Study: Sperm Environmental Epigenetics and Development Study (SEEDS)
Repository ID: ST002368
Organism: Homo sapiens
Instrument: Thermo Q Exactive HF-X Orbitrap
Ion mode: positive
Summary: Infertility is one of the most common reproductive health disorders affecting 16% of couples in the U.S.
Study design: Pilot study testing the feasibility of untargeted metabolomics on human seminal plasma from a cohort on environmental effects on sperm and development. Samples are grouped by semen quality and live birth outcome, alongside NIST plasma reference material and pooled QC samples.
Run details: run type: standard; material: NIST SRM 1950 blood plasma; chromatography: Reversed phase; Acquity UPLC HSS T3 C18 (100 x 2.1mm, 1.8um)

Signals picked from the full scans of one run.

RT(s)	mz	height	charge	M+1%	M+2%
594	249.110	2.9e5	-	-	-
594	137.991	2.2e5	-	-	-
594	253.105	2.0e5	-	-	-
594	107.002	1.8e5	-	-	-
596	293.136	8.3e5	-	-	-
596	149.003	8.1e5	-	-	-
596	153.977	2.0e5	-	-	-
596	190.984	1.9e5	-	-	-
596	105.110	1.7e5	-	-	-
596	203.059	1.5e5	-	-	-
597	127.035	7.0e6	-	-	-
597	168.008	2.1e6	-	-	-
597	123.081	1.6e6	-	-	-
597	181.122	3.0e5	-	-	-
597	123.003	2.9e5	-	-	-
597	185.031	2.3e5	-	-	-
597	205.016	2.0e5	-	-	-
597	173.985	1.9e5	-	-	-
597	194.991	1.9e5	-	-	-
597	128.964	1.8e5	-	-	-
599	222.147	8.9e6	1	11	-
599	254.173	6.4e6	-	-	-
599	200.165	4.5e6	-	-	-
599	116.984	1.5e6	-	-	-
599	163.973	2.9e5	-	-	-
599	151.002	2.4e5	-	-	-
599	156.100	1.9e5	-	-	-
599	161.096	1.6e5	-	-	-
600	151.075	6.7e5	-	-	-
600	169.122	3.3e5	-	-	-
600	85.028	1.9e5	-	-	-
600	94.041	1.6e5	-	-	-
602	155.107	1.8e6	-	-	-
602	196.103	2.4e5	-	-	-
603	203.053	1.8e6	-	-	-
603	213.007	1.8e5	-	-	-
605	207.136	2.8e6	-	-	-
605	137.060	3.8e5	-	-	-
605	182.995	2.2e5	-	-	-
606	175.989	4.0e5	-	-	-
606	214.967	2.7e5	-	-	-
606	308.936	2.0e5	-	-	-
606	146.118	2.0e5	-	-	-
606	88.953	1.9e5	-	-	-
606	115.038	1.9e5	-	-	-
606	175.033	1.8e5	-	-	-
606	98.060	1.7e5	-	-	-
608	327.141	8.0e5	-	-	-
608	149.003	6.4e5	-	-	-
608	152.986	2.0e5	-	-	-
608	109.084	1.7e5	-	-	-
609	237.110	1.4e6	-	-	-
609	149.017	2.8e5	-	-	-
611	149.961	2.1e5	-	-	-
612	84.960	8.8e6	-	-	-
612	213.110	1.3e6	-	-	-
612	88.991	1.2e6	-	-	-
612	251.089	3.5e5	-	-	-
612	163.981	2.3e5	-	-	-
614	163.988	8.8e6	1	4	-
614	207.136	5.3e6	-	-	-
614	185.154	7.0e5	-	-	-
614	167.143	6.6e5	-	-	-
614	283.115	2.7e5	-	-	-
614	195.136	2.4e5	-	-	-
614	134.038	2.0e5	-	-	-
614	118.125	2.0e5	-	-	-
615	118.094	3.1e5	-	-	-
615	216.019	1.8e5	-	-	-
615	313.143	1.8e5	-	-	-
615	173.985	1.6e5	-	-	-
617	191.107	8.8e6	-	-	-
618	205.122	1.2e7	-	-	-
618	307.085	4.0e6	-	-	-
618	163.075	2.6e6	-	-	-
618	225.110	2.2e6	-	-	-
618	117.070	1.3e6	-	-	-
618	269.138	1.3e6	-	-	-
618	107.049	5.9e5	-	-	-
618	105.070	4.4e5	-	-	-
620	159.117	6.3e6	-	-	-
620	277.141	7.4e5	-	-	-
620	293.136	6.9e5	-	-	-
620	331.209	4.5e5	-	-	-
621	245.985	1.9e6	-	-	-
621	179.104	1.4e6	-	-	-
621	157.122	7.3e5	-	-	-
621	149.003	7.3e5	-	-	-
621	126.055	3.2e5	-	-	-
621	141.091	3.1e5	-	-	-
621	196.008	2.4e5	-	-	-
621	166.062	2.3e5	-	-	-
621	133.003	2.2e5	-	-	-
621	151.002	2.1e5	-	-	-
621	88.953	1.9e5	-	-	-
621	173.117	1.9e5	-	-	-
623	134.997	9.9e6	-	-	-
623	164.978	8.3e5	-	-	-
623	145.050	4.3e5	-	-	-
623	143.034	3.5e5	-	-	-
623	187.094	2.0e5	-	-	-
625	181.086	5.8e5	-	-	-
625	156.100	1.8e5	-	-	-
626	181.120	4.1e5	-	-	-
626	111.044	1.9e5	-	-	-
628	238.083	2.3e5	-	-	-
628	414.270	2.3e5	-	-	-
628	295.152	2.1e5	-	-	-
628	85.028	1.9e5	-	-	-
629	193.120	3.1e6	-	-	-
629	241.141	2.6e6	-	-	-
629	209.115	2.0e6	-	-	-
629	201.149	1.2e6	-	-	-
629	116.984	1.1e6	-	-	-
629	177.089	7.4e5	-	-	-
629	149.003	6.2e5	-	-	-
629	135.117	5.9e5	-	-	-
629	167.050	4.1e5	-	-	-
629	163.974	2.6e5	-	-	-
629	195.999	2.3e5	-	-	-
629	115.039	1.7e5	-	-	-
631	139.075	1.4e6	-	-	-
631	148.097	2.4e5	-	-	-
632	315.178	3.4e5	-	-	-
632	89.940	1.8e5	-	-	-
634	167.023	3.1e6	-	-	-
634	207.967	2.3e5	-	-	-
634	243.091	2.1e5	-	-	-
634	127.050	2.1e5	-	-	-
634	75.100	1.8e5	-	-	-
635	236.072	9.3e6	-	-	-
635	214.090	5.4e6	-	-	-
635	314.233	2.5e6	-	-	-
635	94.041	5.6e5	-	-	-
638	229.084	1.2e6	-	-	-
638	211.131	6.6e5	-	-	-
638	111.021	2.3e5	-	-	-
640	144.139	9.6e5	-	-	-
640	265.141	2.1e5	-	-	-
641	207.018	2.1e5	-	-	-
641	155.047	1.8e5	-	-	-
643	225.110	4.2e6	-	-	-
643	83.049	2.2e5	-	-	-
643	87.044	1.9e5	-	-	-
643	414.270	1.8e5	-	-	-
643	113.107	1.8e5	-	-	-
643	143.071	1.6e5	-	-	-
644	249.110	8.7e5	-	-	-
644	169.086	2.1e5	-	-	-
644	137.058	2.0e5	-	-	-
646	277.141	1.2e6	-	-	-
646	97.101	9.4e5	-	-	-
646	241.029	1.9e5	-	-	-
648	127.035	7.0e6	-	-	-
648	367.209	6.3e5	-	-	-
648	149.003	5.7e5	-	-	-
648	195.136	3.9e5	-	-	-
648	163.075	3.4e5	-	-	-
648	163.981	3.2e5	-	-	-
648	106.026	2.0e5	-	-	-
648	158.013	1.9e5	-	-	-
649	221.115	1.2e6	-	-	-
649	115.112	3.7e5	-	-	-
649	135.081	3.3e5	-	-	-
649	216.008	2.3e5	-	-	-
649	191.000	2.3e5	-	-	-
649	115.038	2.0e5	-	-	-
649	193.012	1.9e5	-	-	-
651	163.981	2.3e5	-	-	-
651	105.070	1.8e5	-	-	-
652	141.091	1.6e6	-	-	-
652	225.043	4.1e5	-	-	-
652	138.952	2.3e5	-	-	-
652	157.978	2.0e5	-	-	-
652	142.950	2.0e5	-	-	-
652	188.979	1.6e5	-	-	-
654	163.988	1.0e7	1	3	-
654	237.110	1.0e6	-	-	-
654	163.112	7.2e5	-	-	-
654	149.016	6.4e5	-	-	-
654	185.154	1.8e5	-	-	-
654	100.039	1.7e5	-	-	-
655	241.141	8.3e6	-	-	-
655	209.115	5.9e6	-	-	-
655	187.133	3.0e6	-	-	-
655	262.238	2.7e6	-	-	-
655	209.151	1.4e6	-	-	-
655	149.018	2.6e5	-	-	-
655	217.032	2.5e5	-	-	-
655	293.935	2.4e5	-	-	-
655	125.060	1.7e5	-	-	-
657	331.205	2.3e6	-	-	-
657	151.075	2.0e6	-	-	-
657	127.112	3.0e5	-	-	-
657	187.094	2.0e5	-	-	-
657	119.090	1.9e5	-	-	-
660	236.162	4.3e6	-	-	-
660	268.188	3.9e6	-	-	-
660	214.180	3.2e6	-	-	-
660	127.050	2.5e5	-	-	-
